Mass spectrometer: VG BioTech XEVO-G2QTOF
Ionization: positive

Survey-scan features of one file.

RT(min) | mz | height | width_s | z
11.03 | 659.508 | 8.2e2 | 1 | -
11.04 | 658.511 | 2.2e3 | 4 | 1
11.04 | 146.981 | 9.7e2 | 2 | -
11.04 | 174.128 | 7.7e2 | 7 | -
11.04 | 352.322 | 1.4e3 | 2 | -
11.05 | 600.412 | 1.1e3 | 2 | -
11.05 | 615.486 | 9.7e2 | 3 | 1
11.05 | 615.406 | 1.9e3 | 2 | 1
11.05 | 617.421 | 8.7e2 | 1 | 1
11.05 | 635.413 | 7.1e2 | 1 | -
11.05 | 570.458 | 3.2e3 | 7 | 1
11.05 | 614.484 | 2.5e3 | 4 | -
11.05 | 599.410 | 2.1e3 | 2 | -
11.05 | 352.318 | 1.1e3 | 1 | -
11.05 | 381.243 | 8.4e2 | 2 | 1
11.05 | 591.386 | 7.9e2 | 2 | -
11.06 | 526.431 | 3.2e3 | 7 | -
11.06 | 547.360 | 7.8e2 | 2 | -
11.06 | 465.383 | 6.9e2 | 2 | 1
11.07 | 219.174 | 8.7e2 | 2 | -
11.07 | 333.301 | 9.7e2 | 3 | 1
11.07 | 482.405 | 2.9e3 | 8 | 1
11.08 | 377.327 | 2.0e3 | 5 | 1
11.08 | 655.276 | 1.2e3 | 1 | 1
11.08 | 438.378 | 1.9e3 | 7 | -
11.08 | 394.356 | 9.3e2 | 1 | -
11.08 | 394.351 | 6.8e2 | 2 | -
11.08 | 459.307 | 8.8e2 | 3 | -
11.08 | 527.433 | 1.1e3 | 2 | -
11.08 | 333.298 | 9.0e2 | 1 | -
11.09 | 794.248 | 4.1e3 | 2 | 1
11.09 | 659.509 | 8.3e2 | 2 | -
11.10 | 793.244 | 7.1e3 | 2 | -
11.10 | 421.352 | 1.1e3 | 7 | -
11.10 | 679.440 | 8.6e2 | 11 | -
11.10 | 615.488 | 8.5e2 | 2 | -
11.11 | 635.413 | 9.2e2 | 3 | 1
11.11 | 171.150 | 6.9e2 | 4 | -
11.11 | 487.360 | 7.8e2 | 2 | -
11.13 | 591.388 | 1.2e3 | 2 | 1
11.13 | 658.517 | 8.0e2 | 0 | -
11.13 | 547.361 | 1.5e3 | 3 | -
11.13 | 459.308 | 1.1e3 | 1 | -
11.13 | 527.436 | 7.3e2 | 2 | -
11.13 | 487.360 | 9.1e2 | 4 | -
11.13 | 503.335 | 1.2e3 | 3 | -
11.14 | 443.334 | 1.5e3 | 3 | -
11.14 | 399.308 | 1.1e3 | 6 | -
11.15 | 459.311 | 1.1e3 | 2 | -
11.17 | 620.264 | 2.2e3 | 5 | -
11.17 | 279.094 | 8.4e2 | 7 | -
11.18 | 614.482 | 7.4e2 | 3 | -
11.19 | 256.264 | 1.3e3 | 2 | -
11.19 | 621.272 | 2.7e4 | 2 | 1
11.19 | 1241.536 | 4.9e3 | 2 | 1
11.19 | 653.265 | 9.3e2 | 1 | 1
11.19 | 665.266 | 9.0e2 | 2 | 1
11.19 | 615.408 | 7.8e2 | 1 | 1
11.19 | 459.306 | 1.1e3 | 1 | 1
11.19 | 570.458 | 8.7e2 | 2 | -
11.19 | 1279.499 | 7.0e2 | 2 | 1
11.20 | 547.361 | 1.0e3 | 8 | -
11.20 | 415.282 | 1.1e3 | 9 | -
11.20 | 1280.494 | 8.2e2 | 2 | -
11.21 | 660.230 | 8.2e2 | 3 | -
11.21 | 459.310 | 1.4e3 | 3 | -
11.21 | 482.403 | 8.4e2 | 2 | -
11.22 | 270.281 | 2.5e3 | 3 | 1
11.22 | 659.229 | 2.0e3 | 4 | -
11.22 | 635.412 | 1.0e3 | 4 | -
11.22 | 270.279 | 2.4e3 | 1 | 1
11.22 | 265.254 | 7.3e2 | 2 | -
11.23 | 282.281 | 1.6e4 | 2 | 1
11.26 | 371.257 | 7.1e2 | 4 | -
11.27 | 593.276 | 3.4e3 | 2 | 1
11.27 | 536.164 | 9.9e2 | 2 | 1
11.27 | 557.094 | 1.8e3 | 3 | -
11.28 | 559.091 | 8.9e2 | 2 | 1
11.28 | 558.092 | 1.0e3 | 2 | -
11.29 | 279.091 | 8.1e2 | 3 | -
11.30 | 271.189 | 8.9e2 | 5 | -
11.30 | 287.164 | 9.1e2 | 2 | -
11.31 | 459.309 | 8.7e2 | 3 | -
11.31 | 245.116 | 8.1e2 | 3 | -
11.33 | 415.277 | 7.7e2 | 1 | -
11.34 | 245.115 | 8.6e2 | 4 | -
11.34 | 591.391 | 7.2e2 | 2 | -
11.34 | 289.141 | 7.1e2 | 2 | -
11.35 | 375.215 | 8.1e2 | 3 | -
11.35 | 599.411 | 1.0e3 | 1 | -
11.36 | 271.189 | 8.4e2 | 4 | -
11.36 | 273.172 | 8.2e2 | 1 | -
11.36 | 459.306 | 7.6e2 | 4 | -
11.37 | 273.168 | 8.4e2 | 13 | -
11.38 | 406.331 | 7.3e2 | 1 | -
11.38 | 591.382 | 6.8e2 | 2 | -
11.40 | 422.303 | 5.5e3 | 4 | 1
11.40 | 384.347 | 8.9e2 | 3 | -
11.40 | 338.342 | 2.8e3 | 3 | -
11.40 | 406.328 | 9.3e2 | 3 | 1
11.40 | 339.345 | 8.2e2 | 3 | 1
11.40 | 424.306 | 7.0e2 | 2 | -
11.41 | 289.141 | 7.8e2 | 1 | -
11.41 | 459.310 | 6.9e2 | 2 | -
11.41 | 271.189 | 9.0e2 | 2 | -
11.42 | 375.212 | 1.0e3 | 3 | -
11.46 | 245.115 | 8.7e2 | 4 | -
11.47 | 287.162 | 1.2e3 | 7 | -
11.47 | 271.188 | 9.8e2 | 1 | -
11.49 | 422.302 | 2.3e3 | 3 | -
11.52 | 375.214 | 8.1e2 | 3 | -
11.52 | 645.247 | 9.2e3 | 4 | 1
11.52 | 610.285 | 7.5e2 | 0 | -
11.53 | 656.282 | 1.1e3 | 2 | -
11.53 | 647.264 | 1.1e3 | 1 | -
11.53 | 639.279 | 2.3e3 | 2 | -
11.53 | 622.280 | 1.9e3 | 2 | -
11.53 | 1213.576 | 4.1e3 | 1 | -
11.53 | 1215.583 | 1.5e3 | 1 | 1
11.53 | 607.291 | 7.7e4 | 2 | 1
11.53 | 1251.532 | 4.2e3 | 2 | 1
11.53 | 651.281 | 3.8e3 | 2 | 1
11.53 | 629.273 | 1.4e3 | 3 | 1
11.53 | 640.279 | 8.7e2 | 2 | -
11.53 | 693.229 | 8.5e2 | 3 | -
11.53 | 1214.576 | 3.4e3 | 1 | -
11.53 | 606.283 | 2.5e3 | 2 | -
11.54 | 655.275 | 3.2e3 | 2 | -
11.54 | 638.272 | 7.1e2 | 2 | -
11.54 | 623.284 | 1.3e3 | 2 | -
11.55 | 655.284 | 9.4e2 | 0 | -
11.57 | 289.140 | 6.9e2 | 3 | -
11.57 | 287.162 | 1.1e3 | 4 | -
11.57 | 375.213 | 9.2e2 | 5 | 1
11.58 | 310.312 | 8.0e2 | 1 | -
11.59 | 284.296 | 1.5e3 | 2 | -
11.59 | 101.071 | 7.4e2 | 2 | 1
11.59 | 310.307 | 7.3e2 | 1 | -
11.59 | 271.187 | 8.8e2 | 3 | -
11.61 | 245.115 | 9.8e2 | 4 | -
11.63 | 279.094 | 7.9e2 | 6 | -
11.65 | 273.168 | 7.7e2 | 4 | -
11.65 | 245.114 | 8.2e2 | 6 | 1
11.66 | 146.980 | 7.2e2 | 5 | -
11.67 | 375.213 | 9.6e2 | 2 | -
11.68 | 431.237 | 1.6e3 | 1 | -
11.68 | 413.265 | 3.0e3 | 3 | -
11.69 | 431.241 | 2.2e3 | 2 | 1
11.69 | 819.517 | 9.6e2 | 2 | -
11.69 | 391.283 | 7.4e3 | 3 | -
11.69 | 279.159 | 1.2e3 | 2 | -
11.69 | 803.542 | 7.9e2 | 2 | -
11.69 | 429.239 | 1.7e4 | 3 | -
11.69 | 149.023 | 2.4e3 | 2 | -
11.70 | 287.162 | 1.1e3 | 8 | -
11.70 | 430.242 | 5.0e3 | 3 | -
11.70 | 392.287 | 2.0e3 | 3 | -
11.70 | 167.034 | 1.0e3 | 3 | -
11.70 | 414.270 | 7.2e2 | 1 | -
11.73 | 371.315 | 1.9e3 | 2 | -
11.73 | 393.297 | 2.1e3 | 2 | 1
11.73 | 409.271 | 5.1e3 | 2 | 1
11.76 | 287.161 | 7.9e2 | 2 | -
11.76 | 273.168 | 7.1e2 | 5 | -
11.77 | 375.214 | 7.8e2 | 6 | -
11.78 | 391.286 | 8.2e2 | 1 | -
11.78 | 759.408 | 1.2e3 | 2 | -
11.78 | 785.459 | 6.4e3 | 2 | 1
11.78 | 719.376 | 1.1e3 | 2 | -
11.78 | 769.479 | 8.0e2 | 1 | 1
11.79 | 679.345 | 9.3e2 | 2 | 1
11.79 | 764.528 | 1.5e3 | 2 | 1
11.81 | 279.093 | 7.5e2 | 6 | -
11.82 | 429.240 | 1.0e3 | 4 | -
11.82 | 409.268 | 7.1e2 | 1 | -
11.85 | 273.167 | 8.0e2 | 9 | -
11.85 | 233.079 | 7.8e2 | 2 | -
11.88 | 287.162 | 1.1e3 | 7 | -
11.92 | 279.095 | 8.7e2 | 7 | 1
11.93 | 287.163 | 9.4e2 | 4 | -
11.94 | 457.268 | 7.7e2 | 1 | -
11.95 | 279.091 | 7.1e2 | 1 | -
11.97 | 287.160 | 9.8e2 | 2 | -
11.98 | 271.189 | 1.0e3 | 9 | -
11.99 | 245.115 | 7.0e2 | 11 | -
12.00 | 457.272 | 1.1e3 | 6 | -
12.02 | 273.168 | 8.3e2 | 3 | 1
12.03 | 289.144 | 6.9e2 | 1 | -
12.04 | 273.167 | 8.0e2 | 1 | -
12.05 | 338.343 | 8.6e3 | 3 | 1
12.06 | 266.153 | 6.9e2 | 1 | -
12.07 | 287.163 | 9.6e2 | 5 | -
12.08 | 375.215 | 7.0e2 | 3 | -
12.13 | 101.071 | 9.1e2 | 8 | -
12.15 | 279.091 | 7.6e2 | 1 | 1
12.16 | 375.214 | 7.4e2 | 2 | -
12.20 | 245.113 | 7.6e2 | 3 | -
12.24 | 215.127 | 7.5e2 | 1 | -
12.27 | 279.094 | 8.2e2 | 8 | -
12.29 | 273.167 | 9.2e2 | 6 | 1
12.29 | 245.115 | 8.7e2 | 5 | -
12.29 | 287.162 | 9.9e2 | 10 | 1
12.30 | 279.091 | 7.2e2 | 1 | -
12.31 | 273.170 | 7.2e2 | 1 | -
12.34 | 610.180 | 1.1e3 | 2 | -
12.35 | 375.214 | 7.2e2 | 10 | -
12.35 | 631.106 | 9.9e2 | 1 | -
12.35 | 624.199 | 8.6e2 | 3 | -
12.36 | 632.113 | 7.0e2 | 3 | -
12.37 | 610.184 | 1.1e3 | 1 | 1
12.37 | 631.113 | 1.1e3 | 3 | -
12.38 | 271.189 | 1.2e3 | 22 | -
12.39 | 273.166 | 9.8e2 | 2 | -
12.39 | 287.162 | 9.2e2 | 15 | 1
12.39 | 245.115 | 7.5e2 | 3 | -
12.43 | 245.116 | 7.8e2 | 4 | -
12.51 | 273.168 | 9.2e2 | 9 | -
12.52 | 215.126 | 7.4e2 | 4 | -
12.53 | 375.214 | 8.6e2 | 3 | -
12.53 | 279.094 | 7.6e2 | 15 | -
12.57 | 245.118 | 9.1e2 | 1 | -
12.57 | 204.020 | 8.1e2 | 3 | -
12.58 | 146.980 | 3.7e3 | 3 | -
12.58 | 232.015 | 1.8e3 | 3 | 1
12.58 | 103.956 | 1.1e3 | 2 | -
12.58 | 144.982 | 6.3e3 | 3 | -
12.59 | 190.988 | 9.6e2 | 3 | -
12.59 | 234.015 | 9.1e2 | 1 | -
12.60 | 279.094 | 7.1e2 | 6 | -
12.60 | 102.128 | 8.2e2 | 2 | -
12.61 | 234.018 | 7.5e2 | 0 | -
12.61 | 112.087 | 9.7e2 | 4 | -
12.62 | 229.142 | 8.7e2 | 4 | -
12.64 | 215.126 | 7.8e2 | 3 | -
12.64 | 273.168 | 9.0e2 | 3 | -
12.65 | 271.188 | 1.2e3 | 7 | -
12.68 | 375.213 | 7.0e2 | 3 | 1
12.69 | 279.094 | 7.4e2 | 7 | -
12.69 | 245.116 | 7.3e2 | 5 | -
12.70 | 287.162 | 8.9e2 | 9 | -
12.73 | 429.240 | 8.2e2 | 6 | 1
12.76 | 206.886 | 9.5e2 | 6 | -
12.76 | 122.924 | 1.3e3 | 6 | -
12.77 | 368.302 | 7.2e2 | 1 | -
12.77 | 284.910 | 8.1e2 | 1 | -
12.78 | 144.983 | 3.3e3 | 1 | -
12.78 | 184.986 | 3.6e4 | 1 | 1
12.78 | 140.995 | 1.0e4 | 1 | 1
12.78 | 143.959 | 8.5e3 | 1 | 1
12.78 | 139.988 | 8.3e3 | 1 | -
12.78 | 141.983 | 2.9e3 | 2 | -
12.78 | 188.978 | 2.6e3 | 1 | 1
12.78 | 146.981 | 1.5e3 | 1 | -
12.78 | 99.969 | 1.0e3 | 1 | -
12.78 | 104.107 | 1.7e3 | 1 | -
12.78 | 196.064 | 1.5e3 | 1 | -
12.79 | 183.964 | 7.5e2 | 3 | -
12.79 | 223.989 | 5.1e3 | 3 | -
12.79 | 302.898 | 1.8e3 | 1 | -
12.79 | 291.890 | 2.2e3 | 1 | -
12.79 | 293.886 | 1.5e3 | 1 | 1
12.79 | 289.890 | 1.2e3 | 1 | -
12.79 | 111.020 | 4.0e4 | 1 | -
12.79 | 112.018 | 1.7e4 | 1 | -
12.79 | 111.521 | 4.7e3 | 2 | -
12.79 | 112.519 | 3.0e3 | 1 | -
12.79 | 175.120 | 2.3e3 | 1 | -
12.79 | 131.533 | 1.3e3 | 2 | -
12.79 | 304.894 | 1.2e3 | 2 | -
12.79 | 100.510 | 9.6e2 | 1 | -
12.79 | 147.077 | 8.8e2 | 1 | -
12.79 | 306.891 | 8.6e2 | 1 | -
12.79 | 109.521 | 8.1e2 | 1 | -
12.79 | 113.017 | 2.9e3 | 1 | -
12.79 | 130.050 | 1.4e3 | 1 | -
12.79 | 201.976 | 7.5e2 | 3 | -
12.80 | 182.963 | 3.7e3 | 4 | -
12.80 | 156.991 | 8.7e2 | 1 | -
12.80 | 178.991 | 8.7e2 | 3 | -
12.80 | 114.017 | 8.1e2 | 1 | -
12.80 | 149.988 | 7.9e2 | 3 | -
12.80 | 181.988 | 7.4e2 | 1 | -
12.80 | 195.994 | 1.2e3 | 4 | -
12.80 | 299.892 | 1.9e3 | 2 | -
12.80 | 137.965 | 8.5e2 | 2 | -
12.81 | 154.967 | 1.1e3 | 2 | -
12.81 | 224.990 | 1.1e3 | 2 | -
12.81 | 169.980 | 9.2e2 | 2 | -
12.81 | 270.887 | 8.7e2 | 3 | -
12.81 | 186.957 | 5.0e3 | 11 | -
12.81 | 287.887 | 9.9e2 | 1 | -
12.81 | 153.959 | 7.7e2 | 3 | -
12.82 | 199.988 | 1.2e3 | 2 | -
12.83 | 153.983 | 7.4e2 | 3 | -
12.83 | 303.883 | 1.0e3 | 2 | -
12.83 | 137.987 | 1.4e3 | 8 | -
12.84 | 143.959 | 7.3e2 | 1 | -
12.84 | 158.003 | 7.2e2 | 4 | -
12.84 | 200.996 | 7.8e2 | 1 | -
12.84 | 180.990 | 7.2e2 | 5 | -
12.85 | 159.965 | 1.4e3 | 6 | 1
12.85 | 126.972 | 7.6e2 | 9 | -
12.85 | 110.521 | 2.4e3 | 11 | -
12.85 | 109.022 | 1.1e3 | 6 | -
12.85 | 258.888 | 8.0e2 | 1 | -
12.86 | 287.889 | 9.3e2 | 3 | -
12.86 | 303.887 | 7.1e2 | 2 | -
12.86 | 110.020 | 1.6e4 | 13 | -
12.86 | 300.897 | 1.6e3 | 2 | -
12.86 | 328.893 | 8.6e2 | 2 | 1
12.86 | 183.988 | 1.0e3 | 2 | -
12.87 | 147.971 | 2.5e3 | 11 | -
12.88 | 171.993 | 1.5e3 | 9 | -
12.88 | 156.966 | 1.1e3 | 6 | -
12.88 | 154.967 | 8.3e2 | 3 | -
12.88 | 174.954 | 8.1e2 | 1 | -
12.88 | 303.883 | 7.0e2 | 1 | -
12.88 | 172.957 | 1.9e3 | 1 | -
12.88 | 128.951 | 1.3e3 | 13 | -
12.89 | 203.971 | 7.6e2 | 1 | -
12.89 | 199.977 | 6.0e3 | 2 | -
12.89 | 201.976 | 1.7e3 | 2 | -
12.89 | 275.889 | 1.6e3 | 2 | -
12.89 | 217.986 | 9.3e2 | 1 | -
12.90 | 130.966 | 3.3e3 | 15 | -
12.90 | 158.961 | 1.2e4 | 16 | -
12.91 | 169.977 | 1.1e3 | 9 | -
12.91 | 156.965 | 9.2e2 | 3 | -
12.92 | 258.887 | 1.5e3 | 8 | -
12.92 | 182.985 | 8.2e3 | 14 | -
12.93 | 159.967 | 1.6e3 | 11 | -
12.93 | 199.988 | 1.2e3 | 1 | -
12.93 | 154.990 | 3.5e3 | 12 | -
12.93 | 113.964 | 4.5e3 | 15 | -
12.94 | 275.892 | 7.2e2 | 1 | -
12.94 | 200.996 | 8.3e2 | 3 | -
12.94 | 141.959 | 1.0e4 | 27 | -
12.95 | 199.987 | 1.3e3 | 5 | -
12.95 | 142.961 | 8.4e2 | 7 | -
12.96 | 287.889 | 1.9e3 | 5 | 1
12.97 | 139.963 | 7.8e2 | 4 | -
12.97 | 126.972 | 7.8e2 | 4 | -
12.97 | 156.967 | 8.9e2 | 2 | -
12.98 | 159.969 | 1.1e3 | 1 | -
12.99 | 183.987 | 7.1e2 | 3 | -
13.02 | 182.962 | 7.4e2 | 3 | -
13.03 | 258.891 | 8.6e2 | 1 | -
13.05 | 258.888 | 7.6e2 | 3 | 1
13.05 | 287.888 | 6.9e2 | 2 | -
13.12 | 159.967 | 7.7e2 | 1 | -
13.15 | 111.018 | 7.7e2 | 1 | -
13.17 | 111.020 | 1.0e3 | 3 | -
13.24 | 111.019 | 7.3e2 | 2 | -
14.08 | 186.956 | 6.9e2 | 6 | -
14.42 | 186.957 | 7.5e2 | 4 | -
14.50 | 186.957 | 8.1e2 | 1 | -
14.56 | 159.969 | 7.1e2 | 2 | 1
14.70 | 186.957 | 7.0e2 | 2 | -
